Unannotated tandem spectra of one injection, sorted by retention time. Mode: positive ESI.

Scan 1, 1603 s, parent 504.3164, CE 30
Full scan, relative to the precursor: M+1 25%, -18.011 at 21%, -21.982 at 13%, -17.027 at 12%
59.2281:71 81.6708:85 88.1121:100 192.4600:92

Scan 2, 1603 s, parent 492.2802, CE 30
59.0603:100 78.9069:53 89.1168:47 147.8488:56 219.9386:54 224.2006:54 445.2529:51

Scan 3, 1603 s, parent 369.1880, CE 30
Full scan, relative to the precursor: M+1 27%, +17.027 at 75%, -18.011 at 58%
84.2213:65 220.7945:73 293.3114:76 369.1867:100

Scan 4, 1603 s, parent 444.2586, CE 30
64.0663:41 88.1122:100 116.1206:37 351.6928:41 356.4355:40

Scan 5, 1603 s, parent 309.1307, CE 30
86.8925:34 95.7726:28 98.5124:28 100.6341:32 136.3828:35 158.2740:32 197.8210:29 309.1311:100

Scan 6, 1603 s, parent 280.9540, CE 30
104.9920:100 107.8753:18

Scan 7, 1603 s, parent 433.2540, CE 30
59.0603:100 63.8455:34 77.3367:36 79.2530:31 98.7416:41 107.9799:31 134.3091:37 303.7459:33

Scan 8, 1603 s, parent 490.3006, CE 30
59.0606:100 71.8880:55 88.1118:91 111.1137:54 264.9397:57 381.9006:55 464.1405:58

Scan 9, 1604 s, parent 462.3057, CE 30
88.1121:100 160.2416:45

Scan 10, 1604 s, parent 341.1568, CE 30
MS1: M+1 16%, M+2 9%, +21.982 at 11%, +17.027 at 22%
111.9341:77 115.1458:75 209.0784:100 216.1017:75 269.0572:79

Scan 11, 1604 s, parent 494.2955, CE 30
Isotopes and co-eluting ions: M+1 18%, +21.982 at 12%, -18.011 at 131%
59.0604:100 74.0382:55 97.0649:60 99.9481:56 177.9268:55 235.9068:53 428.0377:59

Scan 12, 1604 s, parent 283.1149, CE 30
104.9921:100 134.9709:78 268.1633:73 283.1156:80

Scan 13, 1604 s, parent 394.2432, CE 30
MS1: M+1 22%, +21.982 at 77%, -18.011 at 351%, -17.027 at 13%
88.1118:100 169.9169:68 182.8078:59 192.8774:62 261.2686:64 375.3265:69

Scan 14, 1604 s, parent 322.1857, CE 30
58.9212:88 66.6972:100 143.2170:98 143.5771:94 155.3826:87 175.5914:88

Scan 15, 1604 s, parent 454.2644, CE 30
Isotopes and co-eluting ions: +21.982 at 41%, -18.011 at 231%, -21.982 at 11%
79.6253:93 146.4965:100

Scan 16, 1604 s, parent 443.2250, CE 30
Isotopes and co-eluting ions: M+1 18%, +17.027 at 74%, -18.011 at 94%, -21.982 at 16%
123.0415:100 139.1206:82 279.9902:77 313.7026:87 352.2708:98 352.9371:89

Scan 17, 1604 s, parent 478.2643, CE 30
86.0131:65 88.1121:84 89.0796:60 97.0650:70 113.0596:100 169.0858:79 235.9595:62

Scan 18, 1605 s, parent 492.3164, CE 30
59.0603:100 88.1115:74 142.0397:88 221.9946:90 249.1573:87 334.8274:76

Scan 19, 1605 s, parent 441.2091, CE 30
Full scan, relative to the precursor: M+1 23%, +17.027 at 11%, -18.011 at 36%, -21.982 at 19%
59.8722:100 175.6607:88

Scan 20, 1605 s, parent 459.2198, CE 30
59.0605:100 64.0461:66 233.0350:78 236.7802:64

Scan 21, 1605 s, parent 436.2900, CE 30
52.7498:94 59.5447:95 81.3748:86 97.0648:100 137.7524:90 249.4429:86 353.3081:99 432.5133:98

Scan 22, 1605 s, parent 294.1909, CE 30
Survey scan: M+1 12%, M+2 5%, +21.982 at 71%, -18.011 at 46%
53.0105:67 55.6427:75 69.8437:100

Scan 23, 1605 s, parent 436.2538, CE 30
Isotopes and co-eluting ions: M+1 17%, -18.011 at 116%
72.0734:70 94.0050:58 149.0236:100 217.2642:64 228.1864:68 247.8984:64 302.8835:64

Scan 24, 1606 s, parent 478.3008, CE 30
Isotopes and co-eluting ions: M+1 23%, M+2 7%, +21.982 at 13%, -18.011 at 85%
59.0604:69 60.0813:72 97.0650:97 99.0444:72 111.0801:77 113.0594:68 169.0847:100 252.7369:62 345.2354:66 437.2206:64

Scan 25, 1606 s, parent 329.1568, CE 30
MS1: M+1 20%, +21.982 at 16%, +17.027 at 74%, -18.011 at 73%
56.7720:72 91.6820:85 181.3018:58 234.4552:72 329.1585:100

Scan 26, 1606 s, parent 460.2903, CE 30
59.0604:83 88.1119:100 297.0599:52 343.2888:49

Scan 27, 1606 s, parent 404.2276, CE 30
59.0606:34 88.1119:100 93.8117:27 120.7994:31 160.4786:31 212.6861:27 227.1549:29 294.4054:29

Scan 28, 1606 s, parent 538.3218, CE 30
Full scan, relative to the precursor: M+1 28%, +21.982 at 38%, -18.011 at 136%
162.6252:90 169.4791:97 235.6725:85 249.8953:100 394.7565:90

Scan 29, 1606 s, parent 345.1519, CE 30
88.1115:39 104.9921:100 123.0424:40 137.0568:51 262.9839:47

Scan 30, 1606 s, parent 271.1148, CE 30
57.8725:100 67.1727:93 70.0995:100 208.6197:91 266.3485:87

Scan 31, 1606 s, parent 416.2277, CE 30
57.4969:43 88.1123:100 335.3136:42 366.8946:39

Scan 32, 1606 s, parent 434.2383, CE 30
59.0603:78 65.9230:51 74.0963:50 88.1121:100

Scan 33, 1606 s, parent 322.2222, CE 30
67.9079:100 102.0203:99 219.2531:86 253.9611:92

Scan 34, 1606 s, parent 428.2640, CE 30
75.6011:65 88.1120:100 136.1985:81 242.2505:67

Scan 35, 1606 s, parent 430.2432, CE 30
55.6373:38 64.6301:38 80.3216:36 88.1120:100 113.1659:38 246.6382:40 312.8373:41

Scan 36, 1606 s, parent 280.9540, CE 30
104.9924:100 160.1880:23 165.0387:22 275.7753:24

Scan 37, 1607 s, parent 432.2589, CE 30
59.0603:51 82.9743:33 88.1119:100 291.7185:30 430.0953:27

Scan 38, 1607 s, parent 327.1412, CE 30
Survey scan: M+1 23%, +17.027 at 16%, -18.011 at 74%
64.8856:100 76.7451:84 118.3649:84 134.2437:89 173.7617:83

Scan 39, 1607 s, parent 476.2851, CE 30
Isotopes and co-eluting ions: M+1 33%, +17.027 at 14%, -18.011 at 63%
52.6684:64 59.0603:100 64.6297:63 72.9090:72 78.4896:66 87.1494:70 88.5191:65 118.7100:67 126.2983:83 164.5711:74 192.8105:60

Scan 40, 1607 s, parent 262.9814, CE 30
104.9924:100 132.1379:18 169.0871:14 240.8596:14

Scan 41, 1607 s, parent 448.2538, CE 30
88.1121:100 113.0595:40 171.1283:35 404.9107:35

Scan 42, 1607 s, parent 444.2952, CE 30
54.0544:92 59.0606:100 88.1115:96 100.9535:89 131.0330:86

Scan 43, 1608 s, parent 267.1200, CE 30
52.1072:60 55.2670:59 60.6388:53 181.0333:67 231.9343:52 267.1213:100

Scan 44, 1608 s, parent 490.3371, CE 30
59.0604:88 88.1120:100 103.1007:38 218.1110:46

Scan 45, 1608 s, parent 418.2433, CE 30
78.0582:59 88.1120:100 88.9082:56 113.0589:63 397.4054:57

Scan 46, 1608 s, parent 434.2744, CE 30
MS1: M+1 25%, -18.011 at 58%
59.0602:100 74.0962:73 88.1120:75 412.2162:64

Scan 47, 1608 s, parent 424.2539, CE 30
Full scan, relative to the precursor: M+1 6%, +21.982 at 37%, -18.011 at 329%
57.4137:100 71.4661:89 101.0325:80 175.3618:87 184.0717:94 192.7410:100 327.9691:95

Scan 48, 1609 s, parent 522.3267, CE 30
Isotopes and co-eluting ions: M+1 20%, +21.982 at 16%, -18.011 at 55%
70.7279:90 76.3520:100 119.8029:83 148.3533:85 262.4714:88

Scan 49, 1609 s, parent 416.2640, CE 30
51.2573:67 60.5902:61 68.3418:58 75.3398:63 75.7122:60 88.1120:100 100.4620:61 122.7135:59

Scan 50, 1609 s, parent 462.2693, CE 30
59.0603:38 88.1120:100 96.9388:36 97.0651:42 99.0436:72 102.1280:45 109.0643:35 135.9608:34 244.9717:36

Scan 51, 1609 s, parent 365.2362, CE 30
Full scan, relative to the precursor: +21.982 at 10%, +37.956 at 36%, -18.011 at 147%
59.0603:100 104.9924:99 148.1113:97 197.1930:66

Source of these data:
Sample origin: Caenorhabditis elegans
Instrument: Thermo Orbitrap ID-X Tribrid
Time: day 1 adult
Medium: NGM plates with OP50, 51 mM NaCl
Material: whole worms (day 1 adults)
Method: positive mode lipidomics, C18
Genotype: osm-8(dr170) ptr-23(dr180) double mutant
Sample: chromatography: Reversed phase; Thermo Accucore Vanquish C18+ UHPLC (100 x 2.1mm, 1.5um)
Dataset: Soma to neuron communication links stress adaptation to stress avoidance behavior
